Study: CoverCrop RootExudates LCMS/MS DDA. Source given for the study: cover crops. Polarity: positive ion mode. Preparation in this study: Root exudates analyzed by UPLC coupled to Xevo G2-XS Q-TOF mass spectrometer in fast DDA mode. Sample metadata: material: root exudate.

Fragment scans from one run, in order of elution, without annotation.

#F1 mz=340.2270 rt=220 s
72.086:5 79.063:9 94.070:4 96.082:17 112.112:4 113.107:15 114.093:35 149.024:12 170.124:4 175.044:4
209.166:100 210.170:13 225.110:6 226.184:6 226.196:8 227.167:10 227.178:21 227.190:7 228.164:8 241.080:4
252.051:4 269.131:5 281.155:5 322.249:31 322.274:4

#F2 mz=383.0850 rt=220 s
86.061:17 184.071:17 211.119:16 212.060:18 224.079:17 234.077:17 235.079:46 243.062:16 261.054:18 262.062:18
263.067:90 263.078:59 264.088:16 279.082:19 290.055:77 295.095:20 298.092:19 307.069:22 308.063:23 322.090:51
323.084:22 323.098:37 324.105:38 340.098:100 350.084:51 353.086:17 355.123:30 368.088:42

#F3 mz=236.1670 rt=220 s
96.082:100 97.086:8 107.081:11 109.076:22 109.083:5 121.026:7 121.034:12 121.089:15 136.961:5 137.065:11
137.073:15 148.129:6 149.021:24 149.028:30 152.062:10 153.063:5 153.071:6 154.127:24 155.137:5 165.137:6
179.093:6 181.065:5 207.044:5 208.050:8 208.063:8 209.051:7 209.075:5 236.170:6

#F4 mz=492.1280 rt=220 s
106.030:8 109.029:6 124.040:46 175.044:11 181.087:71 182.088:5 183.066:47 207.066:100 208.068:9 225.079:81
250.070:8 268.082:89 268.093:27 269.085:9

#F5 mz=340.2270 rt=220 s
81.038:6 96.082:21 113.104:9 113.113:22 114.089:33 114.095:25 115.096:6 115.104:10 121.106:6 135.040:11
149.026:13 149.035:18 149.056:8 155.097:6 164.113:6 167.130:8 188.069:6 209.167:100 210.166:9 226.207:10
227.170:9 227.180:11 228.164:8 238.120:6 259.130:7 299.096:6 314.094:7 322.250:38

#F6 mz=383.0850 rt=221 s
104.109:17 118.022:18 205.068:27 207.081:30 234.068:23 235.079:28 245.064:18 262.064:45 263.071:87 267.095:17
280.073:27 282.112:36 284.111:21 290.067:36 291.070:24 297.083:20 307.061:22 308.065:32 312.107:32 322.084:35
322.096:28 323.093:71 337.100:19 340.098:60 350.107:20 351.086:19 355.120:29 368.094:100

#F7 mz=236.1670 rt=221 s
79.054:6 80.051:6 81.057:6 83.089:7 95.061:18 96.079:100 96.086:43 98.106:5 109.068:13 109.076:11
112.092:11 131.055:10 134.104:7 144.094:9 148.111:9 149.021:59 149.125:10 150.011:7 152.061:22 154.123:26
163.006:6 190.155:7 191.089:8 193.110:12 202.125:7 208.062:11 218.149:8 218.158:7

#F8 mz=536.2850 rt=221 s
86.095:5 86.101:6 143.080:9 182.080:4 185.167:6 197.129:17 197.139:4 214.156:5 242.150:100 243.157:10
295.165:13 327.245:6

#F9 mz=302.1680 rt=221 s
86.097:100 86.102:29 91.055:6 110.077:6 112.076:6 112.120:4 125.104:5 132.052:8 132.101:23 135.077:4
143.118:62 144.122:10 150.095:5 152.116:8 157.058:5 172.039:5 174.090:4 177.063:6 189.127:7 193.068:6
221.069:4 221.131:6 226.061:5 231.126:5 234.096:5 245.148:6 247.121:6 284.135:6

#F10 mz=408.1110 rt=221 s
86.096:16 112.120:10 119.047:11 119.053:16 147.041:19 174.062:12 175.038:100 176.045:13 191.037:14 195.126:11
199.182:25 216.102:57 218.080:11 232.099:31 233.077:37 250.158:13 268.072:31 275.060:25 275.090:15 295.101:12
309.080:38 319.062:11 323.095:11 324.101:10 351.090:79 352.100:16 376.132:18 381.166:10

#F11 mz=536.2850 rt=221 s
72.079:7 86.097:10 143.076:4 143.086:9 182.083:9 185.167:6 197.123:6 197.132:22 214.159:9 242.150:100
243.150:6 295.168:20 327.233:6

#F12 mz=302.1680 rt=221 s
75.060:6 86.098:100 129.105:5 132.102:13 135.084:6 143.117:40

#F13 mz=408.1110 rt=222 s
86.096:52 86.101:14 91.054:16 126.061:27 129.077:17 136.065:13 147.051:14 175.039:100 175.049:37 191.039:25
199.178:44 211.153:15 216.100:31 227.174:14 232.096:36 233.080:55 233.094:15 268.073:33 275.059:17 281.084:16
290.088:15 291.070:16 295.100:17 319.061:17 323.091:20 323.102:20 351.089:94 362.113:19

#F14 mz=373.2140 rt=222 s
69.073:7 84.045:9 86.097:100 87.101:6 129.067:8 131.117:29 132.098:16 132.107:30 132.124:5 133.111:5
141.064:8 196.145:15 196.155:7 197.128:51 197.138:29 198.132:7 208.094:12 215.140:36 219.050:4 225.129:10
226.123:5 242.151:81 243.127:8 243.137:29 243.156:11 244.141:8 327.084:5 355.141:6

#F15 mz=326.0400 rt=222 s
107.090:7 126.003:8 135.085:8 158.071:9 179.069:15 179.079:13 180.067:25 180.076:10 181.050:7 189.054:10
205.034:19 205.050:16 205.061:9 207.015:11 208.084:7 214.133:8 221.032:8 222.078:13 224.011:11 231.011:11
238.056:23 239.040:100 253.054:16 282.101:11 284.058:33 284.068:13 308.100:8 311.092:7

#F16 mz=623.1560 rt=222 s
109.071:5 161.086:5 252.845:4 299.095:9 325.107:13 325.123:7 330.110:9 331.121:72 332.131:4 337.077:7
342.094:8 342.117:6 350.087:4 357.132:21 357.150:9 358.147:5 369.097:6 370.098:5 383.110:62 383.131:9
384.117:16 401.124:100 402.120:9 402.138:4 565.213:7

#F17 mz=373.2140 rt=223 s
83.064:4 84.044:5 86.098:100 101.073:4 102.056:5 130.096:5 131.117:14 132.098:5 132.104:10 166.083:6
196.142:11 196.151:7 197.129:41 208.101:12 215.139:15 225.126:4 242.152:65 243.132:21 243.143:15 244.140:4

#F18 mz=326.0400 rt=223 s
83.090:18 100.037:20 100.042:19 136.077:25 179.067:25 180.066:100 181.053:24 181.070:18 197.027:19 202.048:22
205.046:51 206.007:19 207.012:28 222.075:18 238.055:91 239.011:17 239.038:97 240.050:16 251.037:26 253.066:17
258.083:17 262.059:32 265.078:26 281.186:32 283.098:29 284.060:34 285.066:23 294.106:16

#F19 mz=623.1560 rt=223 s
146.063:6 275.053:6 299.094:5 325.107:10 325.119:11 330.111:9 331.116:33 351.084:5 357.118:8 357.136:13
358.143:7 383.106:16 383.120:27 384.119:13 401.124:100 402.128:12 402.147:6 427.174:7 461.236:4 556.181:6
565.211:6 570.206:4

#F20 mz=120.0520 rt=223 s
51.027:5 77.039:100 91.055:49 102.048:9 103.055:69 104.065:4 118.063:9 118.069:8

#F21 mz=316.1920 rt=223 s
86.096:100 87.104:4 132.103:5 144.084:13 157.134:57 316.194:5

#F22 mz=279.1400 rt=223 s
86.096:10 103.056:11 120.081:100 121.084:6 201.047:8

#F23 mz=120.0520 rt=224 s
51.024:7 65.041:13 77.037:95 77.047:14 78.045:18 80.051:5 91.055:63 93.067:8 93.073:12 102.047:5
103.056:100 104.060:5 117.058:5 118.070:8

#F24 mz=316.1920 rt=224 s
69.074:8 70.064:6 84.085:6 86.096:100 86.102:76 119.086:4 132.098:6 137.046:8 144.080:15 144.090:13
154.077:5 157.134:46 157.147:6 185.133:7 188.083:5 198.126:7 201.099:7 203.139:6 207.156:11 213.115:4
219.042:5 227.123:9 245.190:5 259.135:5 272.120:8 275.049:16 299.087:6 300.124:9

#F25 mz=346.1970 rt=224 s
72.080:9 86.098:92 101.068:17 101.075:16 125.108:9 125.115:13 132.102:43 133.104:9 142.126:74 143.121:16
152.056:12 152.110:21 169.133:30 174.997:9 175.116:11 187.142:100 187.154:65 188.069:12 188.146:17 188.156:10
197.136:23 215.085:20 215.144:25 217.111:12 233.147:27 235.114:9 300.109:12 330.145:14

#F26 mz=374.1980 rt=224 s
86.096:59 86.104:19 87.102:7 102.054:9 109.103:6 113.047:6 120.084:12 129.067:10 132.101:18 132.110:5
141.067:16 170.118:14 170.128:11 187.074:5 197.130:100 198.126:12 202.067:5 215.141:44 215.151:15 216.141:5
225.055:5 226.122:5 243.132:30 244.144:7 278.093:7 313.247:7 357.151:8 357.334:10

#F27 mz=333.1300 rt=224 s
111.055:6 132.044:17 173.130:6 173.143:5 176.068:13 177.071:6 188.070:7 228.097:16 245.094:17 247.115:5
252.119:5 252.130:9 259.118:100 259.129:25 260.121:7 273.135:9 274.100:14 274.118:10 275.099:8 284.115:37
284.129:18 291.146:68 291.157:23 292.149:9 318.052:25 318.065:12 319.050:7 333.129:7

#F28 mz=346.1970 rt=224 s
70.065:9 74.064:11 86.098:100 101.073:24 125.105:5 130.064:7 132.103:14 132.109:16 133.071:9 137.061:5
142.122:31 143.117:8 148.055:6 150.135:5 152.110:12 165.093:5 173.077:7 187.142:80 187.151:74 188.150:12
215.082:8 215.137:12 215.148:5 225.112:6 233.152:15 266.134:5 300.114:9 303.140:12

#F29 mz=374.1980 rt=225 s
70.080:6 86.098:100 87.101:9 97.032:7 102.056:10 109.103:7 120.084:14 129.069:14 132.098:7 132.106:25
141.069:13 152.107:7 158.104:12 166.127:6 170.122:17 180.078:7 180.108:14 189.099:8 197.131:87 198.137:6
215.141:50 225.116:6 240.118:9 243.138:18 253.169:7 262.151:8 324.143:6 374.195:9

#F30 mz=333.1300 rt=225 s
132.045:8 133.054:4 173.131:5 174.135:5 188.082:5 202.103:7 229.104:5 230.083:7 230.096:5 245.096:27
252.117:5 252.130:6 257.102:4 259.116:73 259.128:27 260.125:16 274.108:8 284.115:66 285.122:11 291.148:100
292.149:14 318.056:34 319.060:5 333.132:7

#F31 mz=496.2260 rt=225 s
149.060:5 311.091:6 325.107:39 326.109:8 350.102:10 351.087:23 397.176:9 407.160:11 408.144:56 409.147:11
421.175:5 425.171:23 426.174:4 478.233:52 479.220:100 480.221:22

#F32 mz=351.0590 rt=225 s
91.056:9 153.046:9 218.122:9 219.060:9 221.064:8 235.076:12 251.069:29 253.051:16 262.057:14 263.074:11
264.078:12 266.059:8 267.060:10 267.071:11 268.074:100 278.058:16 279.061:9 281.078:29 282.085:8 282.101:9
290.060:17 292.073:19 308.068:15 318.044:12 318.056:21 319.065:13 333.069:20 333.091:18

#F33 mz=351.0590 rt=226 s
145.034:9 159.084:10 170.123:11 193.051:10 216.115:14 233.061:11 234.072:16 234.143:9 251.064:9 251.073:16
251.084:13 252.080:12 253.044:11 262.059:13 263.068:28 266.058:11 268.073:100 269.074:16 278.143:10 279.068:14
281.077:15 282.082:10 290.055:21 308.066:16 318.056:52 333.070:16 334.080:11 336.061:14

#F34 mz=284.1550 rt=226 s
107.083:8 107.090:9 135.081:55 137.061:42 152.083:40 153.089:4 179.110:9 225.114:100 226.113:6

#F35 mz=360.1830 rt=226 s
86.097:31 133.066:4 141.102:18 156.103:20 171.020:13 171.029:9 173.038:19 183.112:19 184.098:5 201.124:100
202.124:6 217.028:25 217.038:8

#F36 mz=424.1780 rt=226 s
91.055:78 112.081:38 119.048:28 119.066:41 122.101:29 130.085:40 137.076:76 144.087:31 154.098:96 160.117:29
165.134:39 172.104:52 172.113:100 183.149:46 183.156:50 208.141:33 276.158:30 291.066:40 291.175:33 307.145:29
312.161:31 316.145:67 316.158:84 316.168:58 317.156:35 349.165:35 364.192:39 393.159:56

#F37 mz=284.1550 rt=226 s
91.055:4 107.087:16 135.081:52 137.059:59 152.085:50 163.077:6 179.108:9 225.112:100 226.117:13

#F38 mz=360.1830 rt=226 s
86.098:38 141.105:21 156.102:21 156.110:5 171.023:34 173.039:31 183.111:9 183.121:6 201.124:100 202.127:6
217.028:37

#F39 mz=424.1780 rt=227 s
91.064:19 94.070:22 109.030:22 116.075:20 126.052:22 127.039:18 137.069:43 154.095:47 155.082:21 163.082:20
169.139:18 172.113:82 175.120:24 187.079:18 215.143:19 225.124:21 256.135:34 262.146:20 298.140:34 304.171:23
312.129:20 312.150:18 316.152:100 316.167:19 316.189:20 364.190:18 382.841:38 407.158:33

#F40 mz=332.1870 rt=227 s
86.097:31 87.057:7 128.107:12 173.129:100 174.136:11

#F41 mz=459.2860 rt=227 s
86.097:59 103.039:6 164.058:6 187.148:14 194.099:6 194.106:6 199.183:100 200.185:13 215.140:5 227.173:18
227.181:40 228.178:6 229.120:9 233.148:18 233.160:10 298.113:4 330.169:5 339.209:5 389.146:4

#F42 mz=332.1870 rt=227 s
86.096:30 87.056:11 128.107:12 132.100:4 173.130:100 174.134:9

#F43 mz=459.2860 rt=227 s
86.092:17 86.098:67 135.109:11 142.131:8 158.102:8 164.051:9 175.121:8 187.147:18 194.106:46 199.145:13
199.179:100 200.181:16 201.122:10 207.136:8 227.177:97 229.118:12 233.144:13 233.153:13 238.153:8 241.106:7
257.093:10 265.088:10 268.116:8 285.194:15 308.234:9 415.116:9 429.342:10 435.139:9

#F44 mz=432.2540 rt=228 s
89.061:100 133.086:98 166.073:81 167.073:4 177.112:12 177.122:7 389.135:7

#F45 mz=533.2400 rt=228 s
205.050:11 207.066:22 290.149:5 318.147:22 336.178:10 354.207:100 372.218:9

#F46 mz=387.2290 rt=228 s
72.082:9 84.081:100 86.097:58 109.031:9 115.085:7 115.092:8 127.036:9 130.055:5 130.093:6 135.034:8
143.084:6 144.078:5 144.103:57 147.118:4 152.058:88 156.112:9 157.099:10 157.137:4 224.124:6 246.135:17
270.139:6 281.137:5 288.148:27 306.159:6 309.143:5 324.171:6 327.212:6 369.183:5

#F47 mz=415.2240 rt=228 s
72.086:5 87.045:4 89.061:48 112.110:5 116.075:5 129.107:7 133.081:16 133.089:11 143.120:5 158.092:4
158.098:6 158.109:5 159.029:5 172.111:7 173.128:7 175.121:100 176.118:11 203.055:5 212.110:12 229.110:4
244.099:5 258.169:4 270.100:4 324.163:6 341.146:5 352.429:4 366.178:4

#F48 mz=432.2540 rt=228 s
89.060:79 133.086:79 166.073:100 167.073:4 177.113:15

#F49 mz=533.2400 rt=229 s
205.049:8 207.066:24 318.146:15 336.182:7 354.206:100 372.216:7

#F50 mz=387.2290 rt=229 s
69.071:5 82.069:5 84.081:82 85.027:7 86.096:43 86.105:9 110.034:7 115.085:5 115.090:13 124.077:8
126.092:12 127.045:7 130.091:7 143.087:7 144.103:76 145.087:7 147.117:12 152.057:100 171.129:6 175.125:5
233.149:5 246.131:11 249.127:11 270.139:25 285.094:5 288.146:39 306.157:6 371.252:6

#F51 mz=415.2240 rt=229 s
70.068:6 72.080:7 86.097:7 87.046:6 89.061:62 112.079:5 114.092:5 116.068:9 129.102:8 130.101:12
131.051:4 133.083:12 133.089:29 175.119:100 208.082:4 260.136:5 326.124:8 385.155:4 398.256:5 399.068:6
